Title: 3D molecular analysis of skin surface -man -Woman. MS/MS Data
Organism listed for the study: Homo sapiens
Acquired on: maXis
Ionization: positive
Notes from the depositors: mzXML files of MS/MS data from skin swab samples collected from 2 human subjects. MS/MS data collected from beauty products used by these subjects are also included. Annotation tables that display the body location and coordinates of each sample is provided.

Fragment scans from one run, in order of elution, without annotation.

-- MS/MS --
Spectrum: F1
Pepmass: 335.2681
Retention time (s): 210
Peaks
mass=333.2142;height=37, mass=333.1582;height=66, mass=333.1307;height=35, mass=319.2137;height=95, mass=289.1190;height=52
mass=276.0517;height=38, mass=261.0507;height=54, mass=245.1928;height=60, mass=244.0786;height=38, mass=228.1817;height=83
mass=225.2188;height=49, mass=219.1389;height=69, mass=193.0768;height=52, mass=167.0640;height=48, mass=163.9514;height=77
mass=158.1139;height=55, mass=147.1569;height=55, mass=144.0692;height=51, mass=137.0937;height=78, mass=136.9586;height=65
mass=122.0299;height=74, mass=98.0954;height=100

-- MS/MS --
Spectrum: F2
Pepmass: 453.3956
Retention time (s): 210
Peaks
mass=451.2693;height=100, mass=451.2251;height=38, mass=450.7224;height=26, mass=450.0383;height=21, mass=448.9836;height=15
mass=442.5226;height=27, mass=415.0891;height=22, mass=411.9169;height=23, mass=381.2026;height=31, mass=377.1460;height=18
mass=372.1202;height=30, mass=361.1064;height=19, mass=337.1448;height=18, mass=335.1530;height=22, mass=287.0354;height=23
mass=281.0963;height=17, mass=271.0529;height=23, mass=206.0504;height=23, mass=177.1122;height=23, mass=173.0787;height=20
mass=167.1000;height=22, mass=99.0436;height=25

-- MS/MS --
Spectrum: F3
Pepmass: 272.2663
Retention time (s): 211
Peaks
mass=259.0868;height=53, mass=229.0961;height=54, mass=228.0793;height=42, mass=221.0659;height=42, mass=216.1476;height=53
mass=215.1386;height=100, mass=213.1404;height=56, mass=212.1237;height=47, mass=209.1494;height=54, mass=198.1033;height=58
mass=182.9910;height=61, mass=173.0943;height=52, mass=172.0790;height=76, mass=171.0794;height=64, mass=146.0894;height=67
mass=142.1174;height=45, mass=131.1374;height=57, mass=128.0604;height=43, mass=127.1421;height=63, mass=121.0603;height=43
mass=120.1077;height=42, mass=99.9426;height=56

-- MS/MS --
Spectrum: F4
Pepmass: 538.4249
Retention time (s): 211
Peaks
mass=536.3215;height=71, mass=535.8137;height=80, mass=535.3422;height=78, mass=527.8107;height=92, mass=527.3038;height=100
mass=510.5154;height=88, mass=494.5784;height=80, mass=423.2034;height=75, mass=409.1470;height=93, mass=403.9556;height=76
mass=375.1892;height=73, mass=364.0728;height=69, mass=343.1445;height=75, mass=340.1305;height=76, mass=295.8942;height=100
mass=287.0925;height=95, mass=272.2102;height=71, mass=264.0360;height=95, mass=223.1392;height=71, mass=204.0700;height=69
mass=197.0426;height=85, mass=144.0811;height=71

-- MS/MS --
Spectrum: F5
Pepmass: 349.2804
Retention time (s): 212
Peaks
mass=347.2183;height=64, mass=347.1849;height=92, mass=333.2903;height=61, mass=330.0507;height=63, mass=306.2757;height=50
mass=294.2160;height=73, mass=267.9887;height=79, mass=266.9929;height=77, mass=265.1396;height=81, mass=261.0441;height=48
mass=257.2868;height=100, mass=251.1670;height=60, mass=219.0092;height=69, mass=218.8679;height=48, mass=210.1173;height=84
mass=205.9903;height=64, mass=202.9913;height=73, mass=182.9937;height=55, mass=159.0810;height=77, mass=127.1152;height=74
mass=123.0386;height=63, mass=113.0977;height=63

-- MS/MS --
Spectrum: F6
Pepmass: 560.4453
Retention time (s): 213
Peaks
mass=558.8193;height=38, mass=558.3290;height=100, mass=557.8565;height=38, mass=557.8282;height=64, mass=549.3137;height=31
mass=535.1776;height=43, mass=511.1178;height=32, mass=499.6534;height=34, mass=478.1148;height=34, mass=448.8989;height=31
mass=424.1657;height=31, mass=406.9604;height=31, mass=345.2152;height=34, mass=313.0929;height=31, mass=311.2262;height=32
mass=271.1083;height=47, mass=247.1312;height=31, mass=211.1048;height=35, mass=203.0281;height=32, mass=151.0733;height=31
mass=144.0810;height=34, mass=138.0644;height=42

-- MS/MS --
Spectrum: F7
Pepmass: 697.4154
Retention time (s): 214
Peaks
mass=695.2256;height=65, mass=694.7964;height=72, mass=604.1644;height=72, mass=573.0546;height=84, mass=563.0814;height=62
mass=520.6308;height=65, mass=471.1617;height=60, mass=471.0796;height=59, mass=457.1104;height=100, mass=386.9970;height=66
mass=343.1222;height=74, mass=328.9851;height=68, mass=313.1950;height=62, mass=313.0788;height=68, mass=301.0918;height=78
mass=292.2091;height=69, mass=271.0133;height=62, mass=224.0763;height=88, mass=223.1213;height=81, mass=221.1373;height=81
mass=183.0555;height=59, mass=171.1130;height=71

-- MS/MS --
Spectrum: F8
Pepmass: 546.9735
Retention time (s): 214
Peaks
mass=545.1869;height=100, mass=545.0781;height=47, mass=483.5381;height=41, mass=482.0079;height=35, mass=464.9972;height=41
mass=455.8903;height=33, mass=419.2461;height=33, mass=407.1972;height=38, mass=380.1502;height=38, mass=360.0443;height=34
mass=357.0453;height=39, mass=337.0677;height=40, mass=333.0831;height=34, mass=299.0341;height=41, mass=281.1093;height=35
mass=265.1655;height=32, mass=265.1298;height=34, mass=263.0345;height=35, mass=249.0715;height=34, mass=201.1274;height=34
mass=161.0950;height=33, mass=115.9573;height=35

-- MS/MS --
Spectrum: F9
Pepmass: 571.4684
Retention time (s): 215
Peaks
mass=569.8458;height=62, mass=569.3507;height=94, mass=569.3393;height=79, mass=568.2897;height=63, mass=560.3351;height=61
mass=552.1619;height=59, mass=526.4921;height=61, mass=505.6533;height=59, mass=491.3002;height=61, mass=419.9145;height=69
mass=417.0083;height=60, mass=276.1586;height=78, mass=253.1290;height=61, mass=233.0917;height=72, mass=230.1453;height=74
mass=221.1344;height=59, mass=209.0860;height=67, mass=207.0482;height=62, mass=184.0880;height=59, mass=177.1067;height=100
mass=166.0880;height=60, mass=137.0632;height=64

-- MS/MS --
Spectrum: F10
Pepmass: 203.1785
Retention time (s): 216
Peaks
mass=201.1245;height=48, mass=201.0663;height=100, mass=200.1015;height=48, mass=190.0669;height=54, mass=176.0755;height=37
mass=161.1657;height=27, mass=143.0534;height=37, mass=124.9929;height=42

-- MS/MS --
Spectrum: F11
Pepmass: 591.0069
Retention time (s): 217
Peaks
mass=588.3165;height=66, mass=572.3313;height=66, mass=545.1203;height=75, mass=533.0535;height=81, mass=521.1080;height=75
mass=510.9742;height=83, mass=497.3570;height=73, mass=454.1292;height=80, mass=452.0708;height=68, mass=432.0582;height=71
mass=397.0669;height=93, mass=386.7116;height=71, mass=386.2305;height=81, mass=353.0975;height=64, mass=293.2170;height=70
mass=276.9947;height=76, mass=249.1499;height=100, mass=235.0768;height=80, mass=221.0547;height=71, mass=193.0855;height=75
mass=177.0592;height=68, mass=145.0093;height=81

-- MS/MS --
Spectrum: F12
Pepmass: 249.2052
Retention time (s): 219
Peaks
mass=247.1346;height=100, mass=239.0441;height=43, mass=238.9457;height=34, mass=233.1497;height=50, mass=230.1969;height=24
mass=229.1325;height=49, mass=221.0962;height=50, mass=221.0311;height=47, mass=207.1286;height=26, mass=199.0336;height=59
mass=195.1425;height=63, mass=192.0226;height=53, mass=191.1055;height=41, mass=173.0473;height=43, mass=169.1175;height=48
mass=161.0573;height=56, mass=136.9260;height=51, mass=115.9596;height=42, mass=109.1026;height=51, mass=97.9319;height=41

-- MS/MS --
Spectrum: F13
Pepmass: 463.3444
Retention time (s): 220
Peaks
mass=425.2894;height=42, mass=420.9999;height=44, mass=373.1685;height=40, mass=350.1740;height=54, mass=349.1728;height=44
mass=319.1069;height=49, mass=317.1018;height=43, mass=308.1697;height=43, mass=307.1623;height=100, mass=296.0448;height=64
mass=284.1615;height=54, mass=281.0994;height=42, mass=269.0973;height=41, mass=266.9408;height=43, mass=265.0748;height=44
mass=255.1401;height=46, mass=253.1133;height=41, mass=232.0904;height=59, mass=223.0470;height=46, mass=205.0746;height=55
mass=181.0501;height=51, mass=107.0504;height=42

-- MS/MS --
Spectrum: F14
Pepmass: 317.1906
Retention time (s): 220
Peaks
mass=315.2227;height=100, mass=315.1701;height=57, mass=315.1172;height=71, mass=299.1753;height=64, mass=299.1477;height=45
mass=299.0789;height=67, mass=297.0624;height=36, mass=291.0471;height=52, mass=279.1579;height=49, mass=251.1292;height=40
mass=229.0690;height=44, mass=183.9936;height=46, mass=158.9924;height=67, mass=138.9731;height=41, mass=127.0746;height=48
mass=124.9885;height=51, mass=116.0130;height=40, mass=109.0963;height=44, mass=107.0485;height=44, mass=98.9743;height=44
mass=98.9505;height=40, mass=97.0360;height=45

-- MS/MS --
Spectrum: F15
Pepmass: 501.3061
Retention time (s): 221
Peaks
mass=499.2844;height=6, mass=479.1684;height=6, mass=467.1021;height=6, mass=459.1633;height=7, mass=444.0472;height=7
mass=442.1584;height=26, mass=442.1538;height=11, mass=441.2031;height=8, mass=441.1486;height=100, mass=414.0557;height=8
mass=411.1457;height=6, mass=358.1666;height=6, mass=348.9370;height=6, mass=345.0601;height=8, mass=316.1100;height=9
mass=301.8796;height=7, mass=264.1685;height=6, mass=201.9070;height=7, mass=180.0609;height=10, mass=136.0843;height=6
mass=132.9987;height=7, mass=123.0408;height=8

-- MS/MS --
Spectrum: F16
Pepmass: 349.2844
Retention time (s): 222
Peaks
mass=347.1812;height=39, mass=332.2268;height=50, mass=276.0648;height=77, mass=267.1489;height=53, mass=234.9150;height=64
mass=192.1106;height=25, mass=190.0698;height=72, mass=181.1063;height=100, mass=165.0895;height=58, mass=156.0564;height=55
mass=155.9371;height=64, mass=135.0811;height=61, mass=131.0827;height=69, mass=102.9082;height=28

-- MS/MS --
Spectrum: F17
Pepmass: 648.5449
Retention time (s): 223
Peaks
mass=646.3755;height=66, mass=645.1619;height=86, mass=643.1672;height=66, mass=643.1218;height=97, mass=634.1813;height=80
mass=604.0963;height=76, mass=600.1854;height=80, mass=584.9670;height=73, mass=548.1766;height=100, mass=534.7039;height=66
mass=471.1447;height=85, mass=441.1548;height=69, mass=351.2230;height=76, mass=337.0424;height=76, mass=307.0772;height=73
mass=281.1662;height=76, mass=270.0807;height=86, mass=265.1656;height=69, mass=259.0740;height=80, mass=257.0475;height=78
mass=231.1396;height=80, mass=155.0539;height=83

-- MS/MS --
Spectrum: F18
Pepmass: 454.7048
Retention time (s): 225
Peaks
mass=417.2323;height=39, mass=415.2796;height=42, mass=411.2105;height=41, mass=362.2264;height=45, mass=362.0712;height=42
mass=338.0405;height=44, mass=303.9785;height=39, mass=298.1645;height=100, mass=294.8343;height=55, mass=276.9848;height=43
mass=271.1642;height=46, mass=243.1425;height=43, mass=221.1422;height=41, mass=221.1369;height=52, mass=210.1146;height=45
mass=199.1291;height=39, mass=194.1237;height=40, mass=166.1061;height=54, mass=133.0781;height=39, mass=124.0829;height=44
mass=115.0657;height=42, mass=111.0818;height=46

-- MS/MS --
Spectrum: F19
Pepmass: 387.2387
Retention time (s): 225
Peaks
mass=369.1350;height=100, mass=351.2455;height=63, mass=351.1197;height=93, mass=333.0943;height=45, mass=332.0856;height=43
mass=326.0039;height=44, mass=324.0310;height=53, mass=320.1021;height=45, mass=292.0734;height=47, mass=290.0637;height=54
mass=261.0861;height=51, mass=248.0801;height=52, mass=244.0503;height=54, mass=215.0726;height=52, mass=207.1143;height=52
mass=207.0770;height=51, mass=199.1040;height=65, mass=191.0724;height=48, mass=182.0744;height=51, mass=143.0488;height=44
mass=117.0764;height=57, mass=115.0571;height=49

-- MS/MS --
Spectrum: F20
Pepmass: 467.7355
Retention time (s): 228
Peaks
mass=466.2252;height=93, mass=465.2228;height=79, mass=448.2666;height=59, mass=447.1806;height=56, mass=416.0866;height=64
mass=405.0560;height=56, mass=381.1091;height=73, mass=372.9225;height=64, mass=363.1963;height=60, mass=351.1707;height=59
mass=339.8132;height=74, mass=318.2224;height=56, mass=301.8381;height=100, mass=292.9852;height=71, mass=267.1327;height=64
mass=245.1303;height=69, mass=235.1133;height=70, mass=221.1404;height=69, mass=177.1054;height=82, mass=173.0836;height=89
mass=133.0951;height=62, mass=131.9384;height=73

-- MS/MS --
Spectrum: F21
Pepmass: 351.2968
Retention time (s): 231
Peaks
mass=349.1919;height=100, mass=344.0919;height=39, mass=335.9140;height=43, mass=335.8046;height=56, mass=319.0745;height=37
mass=317.2112;height=46, mass=304.9604;height=43, mass=293.0700;height=38, mass=268.0828;height=41, mass=268.0013;height=42
mass=266.1479;height=39, mass=259.0864;height=41, mass=258.9839;height=37, mass=254.0952;height=52, mass=243.1061;height=51
mass=222.8744;height=42, mass=203.0991;height=41, mass=199.8509;height=38, mass=197.0591;height=37, mass=183.1011;height=39
mass=167.0946;height=43, mass=121.1017;height=55

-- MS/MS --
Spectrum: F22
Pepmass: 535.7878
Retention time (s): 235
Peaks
mass=534.2595;height=77, mass=533.3254;height=83, mass=533.2805;height=87, mass=511.1672;height=73, mass=506.0069;height=90
mass=503.1732;height=68, mass=446.2637;height=68, mass=432.1405;height=87, mass=417.1631;height=68, mass=339.1228;height=80
mass=329.0031;height=100, mass=327.1155;height=68, mass=319.1707;height=68, mass=308.1798;height=73, mass=295.0869;height=78
mass=287.6894;height=100, mass=262.0866;height=68, mass=243.1529;height=80, mass=218.0914;height=80, mass=218.0620;height=77
mass=177.1146;height=85, mass=98.9188;height=73

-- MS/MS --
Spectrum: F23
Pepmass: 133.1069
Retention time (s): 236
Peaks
mass=131.0826;height=74, mass=131.0600;height=100, mass=129.0019;height=71, mass=113.9647;height=59, mass=108.8574;height=88
mass=107.0732;height=43, mass=98.0933;height=49, mass=91.1006;height=47

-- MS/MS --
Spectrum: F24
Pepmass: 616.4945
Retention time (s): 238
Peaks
mass=614.6560;height=31, mass=614.3588;height=100, mass=613.6951;height=35, mass=611.3364;height=33, mass=609.3356;height=32
mass=601.3511;height=39, mass=594.3308;height=35, mass=572.6931;height=33, mass=498.1028;height=37, mass=491.2830;height=34
mass=491.1375;height=34, mass=487.1286;height=32, mass=419.1446;height=35, mass=397.2572;height=32, mass=339.7070;height=47
mass=301.8555;height=44, mass=254.1413;height=31, mass=199.1206;height=34, mass=191.0752;height=31, mass=188.1026;height=31
mass=155.0936;height=31, mass=133.0960;height=37

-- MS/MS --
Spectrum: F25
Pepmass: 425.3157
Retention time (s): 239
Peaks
mass=423.2445;height=38, mass=423.1847;height=100, mass=421.9765;height=40, mass=419.1487;height=52, mass=409.9001;height=43
mass=400.8225;height=36, mass=390.2333;height=42, mass=389.1885;height=51, mass=378.6661;height=44, mass=370.1575;height=40
mass=366.1907;height=63, mass=363.1093;height=39, mass=351.2193;height=39, mass=336.0605;height=51, mass=321.8748;height=56
mass=311.1843;height=40, mass=306.1087;height=36, mass=267.1172;height=52, mass=237.1559;height=42, mass=235.1378;height=38
mass=199.1346;height=51, mass=100.9857;height=66

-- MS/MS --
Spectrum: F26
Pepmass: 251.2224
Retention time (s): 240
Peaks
mass=249.1429;height=100, mass=244.9840;height=43, mass=241.0447;height=38, mass=233.1492;height=31, mass=233.1117;height=43
mass=232.2390;height=41, mass=231.1366;height=33, mass=217.1581;height=36, mass=207.9913;height=46, mass=206.0674;height=30
mass=194.1153;height=37, mass=193.9962;height=32, mass=191.9756;height=50, mass=188.2090;height=30, mass=181.0769;height=33
mass=162.0942;height=36, mass=160.1369;height=44, mass=159.0836;height=34, mass=155.1034;height=30, mass=136.0008;height=30
mass=130.9939;height=37, mass=109.0714;height=36

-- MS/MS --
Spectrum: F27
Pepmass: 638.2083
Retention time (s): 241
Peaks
mass=636.3909;height=72, mass=636.0762;height=71, mass=635.3649;height=87, mass=631.6829;height=45, mass=620.0399;height=43
mass=598.1344;height=49, mass=485.2966;height=56, mass=462.8799;height=50, mass=419.2623;height=43, mass=353.7106;height=46
mass=353.2172;height=100, mass=336.8558;height=47, mass=287.1749;height=53, mass=266.1610;height=58, mass=265.1656;height=78
mass=243.1449;height=67, mass=209.0802;height=53, mass=181.9480;height=43, mass=177.1099;height=43, mass=146.0942;height=42
mass=144.0810;height=53, mass=133.0849;height=43

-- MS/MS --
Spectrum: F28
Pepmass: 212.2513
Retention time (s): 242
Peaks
mass=210.0797;height=64, mass=199.1120;height=46, mass=195.1200;height=46, mass=193.1130;height=59, mass=182.1145;height=78
mass=181.7920;height=61, mass=176.9955;height=58, mass=145.0355;height=100, mass=135.1135;height=76, mass=116.9988;height=59
mass=112.9707;height=97, mass=107.0876;height=68, mass=97.9948;height=86, mass=92.9866;height=76

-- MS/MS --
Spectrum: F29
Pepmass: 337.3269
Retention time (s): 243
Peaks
mass=335.2146;height=92, mass=335.1779;height=99, mass=333.0359;height=46, mass=308.8962;height=31, mass=301.0296;height=40
mass=289.0308;height=38, mass=287.0721;height=47, mass=284.1298;height=38, mass=279.8563;height=34, mass=279.2400;height=100
mass=275.1529;height=15, mass=257.1494;height=51, mass=235.1803;height=44, mass=234.1714;height=49, mass=233.1373;height=33
mass=224.9886;height=60, mass=212.7675;height=23, mass=196.8834;height=39, mass=171.0089;height=45, mass=149.0989;height=59
mass=144.0332;height=22, mass=126.0540;height=57

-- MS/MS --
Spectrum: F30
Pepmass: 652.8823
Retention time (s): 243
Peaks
mass=651.0475;height=85, mass=636.3724;height=55, mass=635.7301;height=57, mass=598.6115;height=49, mass=588.1664;height=49
mass=483.2799;height=49, mass=456.4511;height=56, mass=413.0561;height=70, mass=410.1415;height=47, mass=402.2455;height=49
mass=331.1576;height=46, mass=327.1254;height=48, mass=306.1676;height=51, mass=278.1215;height=52, mass=221.1344;height=100
mass=184.0610;height=48, mass=181.0447;height=51, mass=177.1123;height=61, mass=177.0908;height=87, mass=154.0594;height=47
mass=133.0881;height=64, mass=102.0763;height=48
